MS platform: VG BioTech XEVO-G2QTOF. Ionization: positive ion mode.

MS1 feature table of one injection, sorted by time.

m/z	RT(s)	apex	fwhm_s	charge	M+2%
544.135	59	3.6e2	1	-	-
1143.423	59	3.3e2	1	-	-
541.128	59	4.1e2	1	-	-
738.159	59	3.1e2	1	-	-
223.060	59	6.1e2	2	-	-
256.082	59	5.1e2	3	-	-
554.123	59	3.2e2	0	-	-
253.071	59	7.0e2	2	-	-
128.053	59	4.3e2	1	-	-
164.063	59	3.7e2	0	-	-
782.297	59	3.4e2	0	-	-
739.156	59	3.3e2	2	1	-
199.062	59	5.2e2	1	-	-
473.163	59	4.8e2	2	-	-
459.148	59	4.7e2	1	-	-
247.082	59	4.4e2	2	-	-
307.105	59	4.2e2	2	-	-
204.087	60	5.3e2	2	-	-
173.022	60	4.2e2	2	-	-
81.034	60	3.7e2	1	-	-
397.044	60	3.7e2	1	-	-
685.243	60	7.5e2	2	1	-
738.138	60	5.7e2	1	-	-
884.255	60	3.5e2	1	-	-
124.040	60	7.5e2	2	-	-
523.188	60	7.2e2	2	-	-
361.135	60	6.6e2	3	-	-
487.162	60	6.1e2	1	1	-
275.993	60	5.5e2	1	-	-
705.183	60	4.9e2	2	1	-
525.125	60	4.7e2	0	-	-
244.132	60	3.6e2	1	-	-
545.133	60	3.2e2	2	-	-
505.182	60	7.2e2	1	-	-
541.147	60	6.8e2	1	-	-
487.170	60	5.9e2	1	-	-
229.075	60	4.6e2	1	-	-
344.128	60	4.4e2	1	-	-
91.040	60	4.4e2	2	-	-
173.092	60	7.0e2	1	-	-
245.110	60	5.9e2	1	-	-
241.071	60	5.3e2	3	-	-
217.121	60	5.0e2	2	-	-
883.262	60	4.9e2	1	-	-
276.124	60	4.4e2	1	-	-
363.073	60	4.0e2	2	-	-
238.040	60	3.1e2	2	-	-
259.083	60	6.5e2	1	-	-
132.048	60	3.7e2	1	-	-
128.055	60	3.3e2	2	-	-
307.102	60	7.2e2	1	-	-
712.698	60	4.6e2	1	2	-
558.090	60	4.4e2	2	-	-
211.059	60	3.2e2	1	-	-
622.245	60	4.2e2	1	-	-
527.157	60	3.5e2	1	-	-
101.026	60	3.4e2	1	-	-
533.152	61	4.7e2	2	-	-
462.180	61	4.0e2	1	-	-
723.193	61	3.8e2	1	-	-
576.092	61	5.5e2	1	-	-
525.665	61	4.1e2	1	-	-
327.117	61	3.6e2	2	-	-
544.130	61	6.5e2	1	-	-
177.041	61	4.5e2	2	-	-
696.226	61	4.4e2	2	1	-
867.277	61	4.4e2	2	-	-
525.172	61	3.7e2	1	-	-
539.100	61	3.2e2	3	-	-
247.056	61	4.5e2	1	-	-
197.049	61	3.9e2	1	-	-
120.066	61	3.2e2	2	-	-
712.201	61	7.5e2	4	-	-
219.097	61	5.0e2	3	-	-
490.173	61	3.5e2	3	-	-
335.074	61	3.1e2	1	-	-
332.136	61	3.7e2	1	-	-
396.056	61	3.5e2	2	-	-
382.039	61	3.2e2	1	-	-
541.639	62	4.2e2	4	-	-
883.252	62	5.7e2	2	2	-
712.703	62	4.6e2	3	1	-
455.113	62	3.3e2	2	-	-
739.162	62	5.9e2	5	1	-
71.069	62	3.2e2	1	-	-
542.142	62	4.2e2	2	-	-
115.042	62	3.4e2	1	-	-
558.096	62	3.3e2	1	-	-
130.049	62	4.9e2	3	-	-
362.090	62	4.0e2	1	-	-
298.148	62	3.4e2	1	-	-
525.166	62	5.5e2	4	2	-
875.271	62	4.0e2	0	-	-
622.255	62	5.6e2	3	-	-
116.051	62	4.9e2	1	-	-
326.113	62	4.7e2	2	-	-
354.114	62	4.1e2	1	-	-
723.203	62	4.7e2	1	-	-
366.109	62	3.7e2	2	-	-
738.151	63	6.9e2	3	-	-
360.149	63	4.5e2	0	-	-
884.259	63	3.3e2	1	-	-
533.150	63	5.1e2	3	-	-
332.133	63	4.5e2	1	-	-
119.091	63	5.6e2	3	-	-
368.006	63	3.2e2	1	-	-
462.209	63	3.2e2	2	-	-
130.051	63	5.0e2	3	-	-
459.194	63	5.0e2	2	-	-
414.040	63	3.7e2	2	-	-
543.151	63	3.4e2	3	-	-
324.013	63	3.4e2	2	1	-
120.066	65	4.3e2	3	-	-
289.057	65	3.5e2	3	-	-
219.094	65	3.4e2	2	-	-
354.107	65	5.5e2	3	2	-
219.102	65	3.5e2	2	-	-
577.102	65	3.3e2	3	-	-
360.146	65	3.8e2	2	-	-
712.198	65	6.0e2	1	-	-
306.002	65	5.3e2	1	-	-
558.088	65	5.0e2	3	-	-
324.005	65	3.8e2	1	-	-
368.004	65	5.3e2	3	-	-
362.098	66	6.9e2	6	-	-
739.159	66	5.6e2	1	-	-
324.014	66	6.5e2	2	-	-
369.009	66	4.8e2	1	-	-
177.036	66	3.1e2	1	-	-
258.108	66	5.7e2	1	-	-
289.058	66	4.6e2	1	-	-
414.046	66	4.3e2	1	-	-
362.602	66	3.1e2	4	-	-
130.050	66	4.4e2	1	-	-
531.067	66	6.4e2	2	1	-
543.136	66	6.2e2	2	-	-
281.070	66	3.9e2	1	-	-
143.952	66	3.2e2	0	-	-
738.143	66	3.1e2	1	-	-
289.062	67	3.3e2	1	-	-
738.151	67	3.2e2	1	-	-
231.967	67	4.3e2	1	-	-
248.974	67	3.4e2	1	-	-
258.111	67	5.6e2	1	-	-
541.156	67	3.6e2	1	-	-
231.971	68	4.8e2	3	-	-
231.962	68	3.6e2	2	-	-
397.043	68	7.5e2	2	1	-
171.151	68	3.5e2	1	-	-
233.948	68	3.2e2	4	-	-
247.961	68	3.1e2	2	-	-
163.064	68	3.8e2	2	-	-
278.979	68	3.1e2	3	-	-
172.978	68	3.4e2	2	-	-
89.025	69	4.0e2	1	-	-
370.085	69	4.2e2	2	-	-
189.956	69	4.1e2	4	-	-
324.974	69	3.4e2	3	-	-
231.974	69	5.0e2	1	1	-
368.007	69	3.4e2	1	-	-
187.942	69	5.0e2	1	-	-
128.952	69	3.7e2	1	-	-
324.015	69	3.5e2	2	-	-
383.083	69	3.4e2	1	-	-
229.976	69	6.4e2	6	-	-
205.951	69	3.9e2	1	-	-
325.111	69	4.3e2	0	-	-
396.041	70	5.1e2	1	-	-
295.040	70	3.1e2	1	-	-
187.944	70	3.7e2	1	-	-
205.954	70	3.9e2	2	-	-
231.967	70	6.8e2	1	-	-
321.963	70	6.6e2	5	-	-
189.957	70	3.1e2	1	-	-
306.001	70	4.2e2	1	-	-
231.971	70	3.8e2	1	-	-
148.060	71	3.9e2	1	-	-
219.100	71	3.7e2	2	-	-
382.083	71	3.5e2	1	-	-
129.019	71	3.4e2	3	-	-
531.065	71	5.9e2	1	-	-
154.000	71	3.6e2	0	-	-
131.039	71	4.8e2	1	-	-
365.102	71	4.3e2	1	-	-
148.062	71	3.8e2	1	-	-
293.011	71	3.4e2	1	-	-
196.047	71	3.3e2	1	-	-
460.209	71	5.2e2	1	-	-
124.040	71	5.0e2	2	-	-
321.960	71	4.9e2	1	-	-
187.941	71	3.5e2	2	-	-
157.013	71	7.2e2	5	-	-
231.976	71	4.5e2	1	-	-
141.019	72	4.3e2	2	-	-
248.969	72	5.4e2	2	-	-
344.078	72	3.2e2	1	-	-
368.006	72	3.2e2	1	-	-
177.040	72	5.5e2	1	-	-
365.101	72	4.6e2	3	-	-
231.971	72	3.8e2	1	-	-
